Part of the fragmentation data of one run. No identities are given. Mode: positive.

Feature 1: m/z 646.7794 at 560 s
263.949;56, 319.094;448, 332.038;85, 333.030;65, 334.016;866, 334.966;103, 347.991;75, 348.889;55, 349.969;397, 351.101;999, 352.039;69, 448.894;56, 477.924;40, 609.979;59, 610.248;62, 626.288;49, 628.357;193, 629.261;91

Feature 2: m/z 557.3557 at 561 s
181.019;39, 209.018;38, 219.109;41, 243.087;238, 261.116;254, 279.083;999, 280.107;110, 381.146;48, 389.106;38, 403.205;462, 404.244;119, 429.249;61, 443.319;86, 503.372;118, 521.331;483, 522.267;216, 539.301;504, 540.297;137

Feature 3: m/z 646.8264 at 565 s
319.083;371, 333.992;189, 349.072;40, 349.996;77, 351.087;999, 628.259;73, 629.292;34

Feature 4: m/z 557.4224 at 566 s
233.084;92, 243.033;145, 261.039;430, 277.147;121, 279.070;999, 319.067;93, 327.080;113, 331.148;111, 348.994;145, 353.210;151, 403.229;283, 404.239;180, 446.240;108, 521.381;572, 522.208;105, 539.333;511, 539.511;136, 540.316;349

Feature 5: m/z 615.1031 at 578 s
317.048;110, 317.216;70, 319.066;999, 414.959;70, 442.148;64, 504.147;70, 534.146;67, 551.994;78, 553.240;65, 571.178;70, 577.822;120, 580.053;66, 586.085;90, 587.209;66, 593.366;61, 595.623;102, 597.241;86, 604.959;155

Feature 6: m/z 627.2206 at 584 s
312.926;469, 313.888;113, 319.055;131, 337.076;999, 338.091;69

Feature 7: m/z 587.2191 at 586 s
177.064;78, 192.896;96, 194.976;150, 243.054;346, 261.073;371, 272.970;77, 279.119;751, 290.936;999, 297.001;678, 298.120;101, 308.939;200, 401.060;81, 412.100;92, 429.116;183, 447.051;98, 551.094;116, 567.166;117, 569.249;207

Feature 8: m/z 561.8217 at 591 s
292.064;202, 305.063;144, 307.100;154, 377.183;145, 405.246;194, 413.227;205, 417.206;201, 419.082;262, 431.217;733, 432.254;159, 433.227;428, 435.205;164, 445.271;431, 449.148;213, 525.330;999, 526.336;161, 543.411;586, 544.314;338

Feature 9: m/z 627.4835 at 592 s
219.022;96, 268.024;106, 312.950;999, 323.834;75, 330.848;106, 334.772;102, 337.042;889, 348.913;119, 353.022;74, 418.883;121, 468.968;80, 485.832;73, 509.043;292, 525.014;105, 553.201;75, 609.222;248, 610.357;142, 612.961;67

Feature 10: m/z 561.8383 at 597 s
180.928;253, 208.991;278, 280.211;316, 295.115;299, 298.178;300, 319.334;213, 320.929;999, 331.147;270, 385.147;526, 392.991;521, 405.335;451, 432.273;511, 433.088;482, 463.273;621, 477.890;324, 495.961;247, 541.834;205, 543.459;865

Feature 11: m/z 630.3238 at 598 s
297.897;362, 345.772;362, 390.897;304, 415.990;428, 484.178;355, 485.100;333, 513.866;315, 516.964;329, 517.172;468, 518.114;449, 526.183;480, 556.835;354, 569.237;450, 581.272;456, 587.866;321, 599.928;306, 610.178;588, 611.377;999

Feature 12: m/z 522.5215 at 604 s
183.936;999, 234.110;45, 281.959;83, 286.241;361, 375.085;343, 406.959;478, 420.053;69, 420.990;179, 423.989;106, 434.241;381, 442.021;90, 458.959;386, 491.115;246, 498.926;80, 502.142;133, 504.341;199, 505.145;556

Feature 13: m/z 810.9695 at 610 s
247.089;32, 291.110;215, 299.004;51, 309.010;52, 335.049;123, 343.082;34, 353.041;41, 371.076;36, 441.052;45, 485.173;42, 667.321;34, 705.393;31, 749.453;55, 793.427;999, 794.435;404

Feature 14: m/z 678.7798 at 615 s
255.016;32, 291.064;183, 292.085;42, 335.073;81, 535.171;31, 573.303;38, 617.287;52, 661.349;999, 662.309;176

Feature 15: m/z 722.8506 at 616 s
254.903;32, 264.956;32, 278.980;48, 291.071;190, 299.070;32, 309.025;53, 318.180;32, 334.804;44, 335.069;106, 491.089;38, 529.263;38, 579.324;45, 617.343;41, 661.362;73, 704.838;84, 705.367;999, 706.389;259

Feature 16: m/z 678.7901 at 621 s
254.985;34, 291.071;143, 292.055;49, 335.061;31, 529.116;40, 535.090;69, 573.301;58, 617.280;73, 660.742;55, 661.351;999, 662.286;217

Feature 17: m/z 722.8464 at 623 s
220.983;38, 234.992;48, 279.040;38, 291.049;215, 299.026;55, 319.119;37, 334.794;62, 335.113;54, 352.984;48, 485.111;34, 529.234;51, 579.245;35, 617.235;51, 661.205;88, 705.380;999, 705.900;43, 706.174;47, 706.394;170

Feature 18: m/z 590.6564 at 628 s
235.038;42, 254.956;42, 291.061;169, 308.829;39, 334.997;42, 361.044;32, 447.048;86, 529.162;67, 572.760;67, 573.243;999, 574.282;235

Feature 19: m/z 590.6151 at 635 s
163.991;76, 177.897;60, 235.031;74, 291.026;223, 292.074;98, 321.897;73, 334.999;77, 375.085;94, 378.678;71, 404.022;74, 428.022;76, 447.063;69, 522.553;91, 547.272;59, 571.349;95, 573.180;999, 573.357;329, 574.387;138

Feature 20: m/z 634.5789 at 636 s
291.031;196, 299.044;80, 330.936;107, 332.014;102, 335.061;169, 336.025;94, 344.147;72, 425.095;101, 436.834;69, 491.085;100, 504.993;80, 521.053;74, 605.303;70, 616.601;105, 617.232;999, 617.397;149, 618.246;224, 625.116;94

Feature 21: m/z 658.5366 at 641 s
282.001;65, 285.102;42, 411.959;59, 566.359;40, 567.193;42, 583.198;32, 584.282;756, 585.256;255, 610.198;52, 638.302;102, 639.114;48, 639.435;39, 640.308;999, 640.769;59, 641.313;453

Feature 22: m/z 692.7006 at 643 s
219.991;80, 304.992;168, 309.054;128, 482.017;103, 530.522;116, 535.003;103, 549.316;134, 577.406;127, 587.382;147, 588.285;93, 644.384;103, 657.423;186, 672.474;137, 673.024;80, 673.361;105, 674.561;185, 675.362;999, 676.404;420

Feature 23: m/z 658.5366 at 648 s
218.928;178, 337.866;123, 358.266;153, 361.195;133, 406.866;141, 428.834;125, 459.054;282, 492.022;128, 500.991;175, 556.116;142, 584.265;512, 611.053;228, 613.147;139, 638.372;171, 640.351;764, 641.373;999, 642.147;180, 642.449;449

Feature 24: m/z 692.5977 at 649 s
198.928;84, 278.272;82, 283.022;92, 298.993;115, 305.067;126, 431.022;95, 517.897;95, 535.178;170, 549.369;308, 563.116;87, 578.236;113, 598.021;102, 627.333;109, 633.116;90, 641.272;106, 673.567;88, 675.411;999, 676.365;237

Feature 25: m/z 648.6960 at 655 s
222.959;648, 269.084;405, 339.000;785, 349.930;404, 350.152;491, 374.928;400, 422.911;581, 491.190;356, 492.053;392, 540.526;350, 543.242;385, 546.179;551, 621.084;467, 629.368;801, 630.550;999, 631.211;792, 631.472;544, 632.365;409

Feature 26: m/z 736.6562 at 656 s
218.745;446, 280.147;432, 312.994;409, 335.084;380, 349.175;440, 402.772;372, 446.053;458, 475.334;506, 555.209;688, 575.683;442, 671.198;470, 675.460;438, 678.459;512, 689.648;828, 700.335;367, 703.391;503, 705.085;512, 719.433;999

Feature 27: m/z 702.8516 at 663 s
220.906;208, 264.804;254, 270.991;182, 326.803;168, 352.988;150, 353.928;124, 388.915;150, 474.061;204, 474.210;134, 503.145;999, 534.959;197, 574.554;159, 593.085;130, 682.425;139, 682.796;131, 683.273;123, 684.362;234, 685.294;388

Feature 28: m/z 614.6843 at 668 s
176.958;104, 221.106;51, 269.022;42, 282.959;65, 299.084;46, 309.105;122, 327.039;42, 370.953;48, 379.991;64, 414.180;62, 415.020;999, 416.014;80, 502.991;51, 527.366;68, 577.226;87, 594.772;88, 595.465;79, 597.360;264

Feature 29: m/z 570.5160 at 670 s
177.052;140, 221.002;75, 223.085;101, 270.954;147, 282.955;80, 290.932;75, 316.147;72, 371.063;999, 372.010;164, 435.866;72, 457.013;100, 495.775;68, 533.334;66, 551.073;87, 551.310;96, 552.197;73, 553.245;559, 554.483;76

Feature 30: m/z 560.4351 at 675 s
283.036;86, 348.101;105, 381.122;177, 383.069;91, 391.096;496, 392.091;115, 393.166;388, 401.091;155, 409.090;518, 410.204;115, 426.711;88, 427.098;930, 428.069;154, 452.181;100, 516.022;93, 516.228;88, 542.201;999, 543.226;408

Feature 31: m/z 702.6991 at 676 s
291.165;180, 308.914;178, 334.998;322, 353.086;163, 394.061;185, 496.023;165, 503.080;745, 515.782;190, 531.241;171, 628.245;204, 641.456;249, 643.396;221, 655.426;336, 682.503;335, 684.140;212, 684.381;387, 685.353;999, 685.637;246

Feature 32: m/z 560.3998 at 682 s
220.834;324, 235.022;347, 238.960;398, 257.100;440, 272.084;358, 347.991;302, 353.059;328, 375.176;381, 391.190;998, 409.200;377, 412.991;383, 425.116;371, 426.840;330, 427.101;985, 428.043;295, 513.929;350, 528.303;311, 542.245;999

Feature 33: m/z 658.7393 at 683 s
209.928;266, 220.982;480, 344.991;257, 405.112;218, 459.060;457, 466.959;237, 483.155;244, 575.178;303, 614.210;235, 615.210;205, 618.527;266, 620.208;225, 623.250;192, 639.443;568, 640.081;327, 640.299;556, 641.040;598, 641.400;999

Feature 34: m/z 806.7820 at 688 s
265.986;145, 383.993;759, 384.997;241, 402.000;35, 545.154;363, 546.145;159, 645.228;999, 646.260;245, 647.145;34, 647.327;34, 723.965;39, 770.428;35

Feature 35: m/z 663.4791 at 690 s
335.901;282, 495.053;604, 523.346;337, 543.276;958, 544.266;239, 549.197;165, 550.303;129, 551.219;999, 552.244;336, 575.147;152, 598.203;152, 607.275;747, 608.282;267, 609.241;181, 612.178;211, 643.015;147, 643.723;148, 644.439;214

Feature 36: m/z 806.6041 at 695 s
265.975;220, 283.996;158, 366.928;119, 383.989;999, 384.892;245, 490.866;150, 545.138;448, 546.095;237, 621.466;121, 645.358;607, 646.276;181, 647.224;128, 743.376;122, 748.392;182, 762.616;147, 786.393;131, 787.431;190, 790.085;191

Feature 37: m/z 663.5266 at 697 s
283.163;215, 300.979;141, 307.000;156, 335.860;177, 348.983;391, 494.999;203, 496.251;170, 523.395;213, 543.258;636, 551.153;999, 552.212;280, 606.715;212, 607.311;978, 615.137;180, 617.359;155, 643.668;233, 644.147;382, 645.473;302

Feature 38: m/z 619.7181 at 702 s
601.214;999, 602.196;488, 603.141;102, 603.322;55

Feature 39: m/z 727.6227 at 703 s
447.012;188, 709.269;999, 710.289;489

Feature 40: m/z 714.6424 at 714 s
310.010;67, 313.160;44, 366.026;62, 622.403;32, 623.432;91, 638.367;34, 640.413;887, 641.343;232, 666.328;59, 694.539;128, 695.477;53, 696.380;999, 697.377;236

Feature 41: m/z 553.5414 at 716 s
220.991;112, 238.880;178, 239.232;273, 240.054;130, 276.710;116, 296.928;223, 313.065;277, 390.902;162, 418.902;999, 420.081;296, 444.459;145, 461.928;121, 463.209;141, 518.122;127, 533.021;182, 535.085;144, 536.572;522, 544.178;130

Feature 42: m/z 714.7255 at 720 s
310.011;70, 313.221;44, 366.044;39, 622.377;49, 623.368;42, 638.508;34, 640.404;709, 641.394;181, 666.402;42, 694.451;98, 695.718;88, 696.413;999, 697.336;279, 697.495;31

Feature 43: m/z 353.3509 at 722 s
239.084;999

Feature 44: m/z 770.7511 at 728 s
301.084;999, 313.186;259, 403.986;254, 404.906;217, 427.928;365, 643.353;198, 656.246;215, 667.336;239, 694.135;237, 697.382;873, 698.326;247, 721.471;182, 733.337;275, 750.379;400, 751.369;257, 752.154;221, 752.393;191, 753.411;279

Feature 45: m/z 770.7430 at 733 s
347.834;446, 465.494;525, 473.055;549, 484.323;541, 488.162;890, 513.299;477, 554.144;466, 604.200;807, 686.356;414, 689.251;593, 694.272;399, 705.179;557, 723.302;576, 732.136;641, 733.212;612, 750.357;428, 752.347;424, 753.614;999

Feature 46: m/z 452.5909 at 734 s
172.097;74, 184.096;105, 222.186;97, 239.059;190, 272.241;71, 310.149;126, 312.206;999, 313.135;260, 314.022;52, 314.247;52, 336.209;58, 393.303;80, 406.929;52, 409.116;61, 423.117;65, 432.960;64, 434.975;54, 435.261;58

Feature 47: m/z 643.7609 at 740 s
317.068;31, 328.998;44, 329.292;32, 331.057;999, 332.032;163, 333.081;577, 334.118;94, 335.065;615, 336.002;87, 337.116;43, 625.258;37

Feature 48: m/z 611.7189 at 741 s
297.005;120, 299.071;999, 300.037;183, 301.032;60, 317.141;89, 333.015;118, 335.065;736, 336.090;104

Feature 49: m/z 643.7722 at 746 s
274.990;367, 329.179;560, 330.986;986, 335.009;999, 399.116;305, 415.139;406, 477.959;325, 554.834;271, 597.197;511, 598.304;330, 605.303;327, 621.334;283, 623.289;533, 623.749;285, 625.174;387, 625.440;489, 626.146;314, 641.585;340

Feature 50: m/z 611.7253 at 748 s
297.007;247, 298.107;100, 299.046;999, 299.999;84, 300.965;125, 313.929;114, 317.059;309, 333.028;440, 335.042;407, 353.138;91, 371.058;176, 527.272;94, 528.844;102, 538.303;101, 548.179;112, 565.334;92, 576.305;144, 592.562;221

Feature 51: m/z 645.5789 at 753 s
254.897;80, 331.078;639, 333.069;808, 334.136;93, 335.038;269, 336.953;131, 337.162;77, 414.930;85, 444.085;79, 498.042;95, 537.960;95, 546.232;82, 580.168;81, 601.647;75, 625.526;131, 626.355;999, 627.219;170, 628.138;69

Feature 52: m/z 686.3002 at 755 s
426.344;42, 428.854;42, 471.277;40, 473.138;35, 625.391;38, 639.322;45, 648.419;37, 648.626;93, 649.530;34, 666.698;999, 667.260;37, 667.638;484, 668.645;140, 669.419;111

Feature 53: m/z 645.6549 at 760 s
237.959;201, 255.178;267, 309.195;264, 312.943;316, 317.106;227, 331.070;756, 332.189;240, 333.154;999, 335.046;430, 351.053;190, 455.210;273, 475.019;217, 487.272;181, 562.980;205, 600.224;184, 625.445;508, 626.457;387, 627.201;201

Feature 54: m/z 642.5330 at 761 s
268.974;472, 293.990;225, 310.101;196, 313.015;390, 315.053;204, 331.052;348, 349.151;208, 353.044;312, 377.141;264, 384.198;226, 399.096;291, 427.866;202, 528.265;239, 559.200;401, 584.202;258, 585.227;598, 599.459;212, 625.412;999

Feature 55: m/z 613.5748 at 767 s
299.038;135, 301.042;40, 317.036;223, 319.127;58, 333.086;184, 335.027;999, 336.072;177, 337.114;141, 351.253;44, 371.011;52, 566.058;32, 595.472;72

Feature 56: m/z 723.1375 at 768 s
312.936;393, 338.936;181, 396.927;524, 397.111;413, 563.171;147, 579.422;140, 591.434;304, 676.757;123, 677.347;312, 687.371;128, 689.295;128, 694.491;123, 703.578;259, 704.542;140, 705.410;201, 705.878;124, 720.551;999, 721.460;245

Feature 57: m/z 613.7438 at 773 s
299.047;416, 300.013;84, 301.036;523, 302.142;114, 317.074;76, 318.011;32, 319.042;43, 335.030;999, 336.036;169, 337.087;261, 338.067;50

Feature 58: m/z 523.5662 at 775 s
365.109;221, 403.068;178, 404.131;43, 463.120;999, 464.131;172, 464.948;43

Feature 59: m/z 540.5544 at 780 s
256.133;643, 257.091;117, 274.133;105, 285.022;81, 296.130;130, 298.085;105, 311.072;999, 312.287;260, 327.068;227, 357.084;118, 433.897;79, 437.116;97, 440.834;92, 475.084;82, 497.084;126, 521.555;112, 522.806;101, 523.284;110

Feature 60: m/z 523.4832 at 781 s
251.036;598, 254.991;432, 282.961;619, 300.942;263, 338.947;849, 356.178;271, 377.065;265, 422.147;310, 439.053;353, 448.804;540, 450.240;633, 451.113;259, 452.147;367, 463.011;294, 463.238;999, 497.397;290, 499.178;453, 507.069;286

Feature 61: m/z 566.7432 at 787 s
341.173;675, 342.184;173, 359.119;63, 386.074;34, 387.091;999, 388.058;347, 415.043;65, 416.992;32, 507.101;101, 509.147;40

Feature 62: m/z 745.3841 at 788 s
341.124;73, 387.084;239, 565.780;40, 566.323;999, 566.745;354

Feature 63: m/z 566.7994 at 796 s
283.142;140, 284.205;510, 311.229;442, 341.182;999, 342.115;172, 360.209;85, 387.055;750, 388.040;281, 414.980;111, 434.884;85, 437.158;585, 438.041;175, 466.242;102, 493.150;418, 494.180;77, 511.522;78, 549.285;524, 550.337;271

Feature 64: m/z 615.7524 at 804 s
301.056;734, 302.011;68, 319.112;196, 320.140;64, 337.054;999, 338.135;170, 597.063;68, 597.355;34, 598.296;78

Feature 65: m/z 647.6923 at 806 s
290.968;74, 319.001;90, 333.043;999, 334.025;420, 335.132;53, 337.061;689, 338.088;222, 440.962;46, 460.998;63, 563.028;127, 564.079;63, 565.126;70, 628.459;52, 629.193;97, 630.496;76, 631.084;48, 645.267;48, 645.493;169

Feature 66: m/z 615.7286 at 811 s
300.969;511, 302.048;109, 320.060;81, 337.055;999, 337.973;251, 387.272;145, 391.023;82, 415.054;436, 416.997;88, 469.072;94, 542.773;82, 551.459;97, 569.295;82, 572.315;108, 583.304;78, 595.463;91, 597.284;340, 598.255;157

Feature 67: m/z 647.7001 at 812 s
283.026;252, 333.073;950, 334.026;361, 337.130;999, 441.107;751, 459.138;382, 461.142;282, 477.129;248, 527.491;242, 563.333;366, 587.286;261, 591.292;298, 599.234;266, 610.283;277, 613.504;310, 627.434;305, 629.165;235, 645.536;355

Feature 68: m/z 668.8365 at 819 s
283.140;777, 284.154;123, 311.120;999, 312.125;165

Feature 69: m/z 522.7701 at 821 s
268.103;123, 270.251;600, 271.139;108, 298.246;999, 299.310;100, 311.209;131, 337.022;103, 374.959;47, 404.990;73, 440.832;82, 458.303;64, 463.553;71, 475.122;62, 491.147;54, 494.897;46, 500.034;70, 502.947;73, 504.836;86

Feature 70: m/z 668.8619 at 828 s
248.054;389, 297.153;286, 311.142;999, 360.952;271, 396.994;290, 418.930;504, 439.099;333, 447.897;577, 520.303;542, 524.148;295, 561.366;279, 563.273;451, 571.523;265, 572.116;318, 588.149;302, 597.057;304, 630.272;419, 649.317;338

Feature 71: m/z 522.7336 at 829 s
190.833;250, 255.115;308, 270.242;859, 272.210;278, 282.923;961, 296.272;135, 298.277;689, 299.247;353, 351.803;274, 387.022;208, 435.272;139, 438.867;324, 441.123;238, 461.991;157, 475.137;417, 475.375;387, 477.234;999, 505.081;185

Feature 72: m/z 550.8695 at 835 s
264.140;156, 265.130;44, 296.105;33, 298.242;999, 299.195;162, 530.196;41

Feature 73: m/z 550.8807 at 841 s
264.159;759, 265.111;266, 296.116;112, 298.220;999, 299.192;202, 343.026;99, 418.116;159, 433.022;107, 434.020;113, 462.336;171, 467.002;161, 479.229;128, 491.023;90, 518.210;93, 530.255;111, 530.505;100, 531.379;202, 534.837;89

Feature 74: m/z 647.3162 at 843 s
210.834;96, 268.991;80, 291.033;136, 379.084;117, 434.991;86, 441.109;110, 463.128;999, 464.174;380, 489.194;236, 513.991;100, 519.058;399, 520.051;216, 549.584;81, 559.101;278, 560.033;188, 618.553;95, 628.382;170, 645.357;570

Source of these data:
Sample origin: Fungi
MS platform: amaZon X
Preparation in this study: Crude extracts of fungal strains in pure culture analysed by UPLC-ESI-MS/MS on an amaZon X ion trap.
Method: UPLC-ESI-MS/MS, amaZon X
Setting: root endosphere isolate
Material: crude extract of pure fungal culture
Title: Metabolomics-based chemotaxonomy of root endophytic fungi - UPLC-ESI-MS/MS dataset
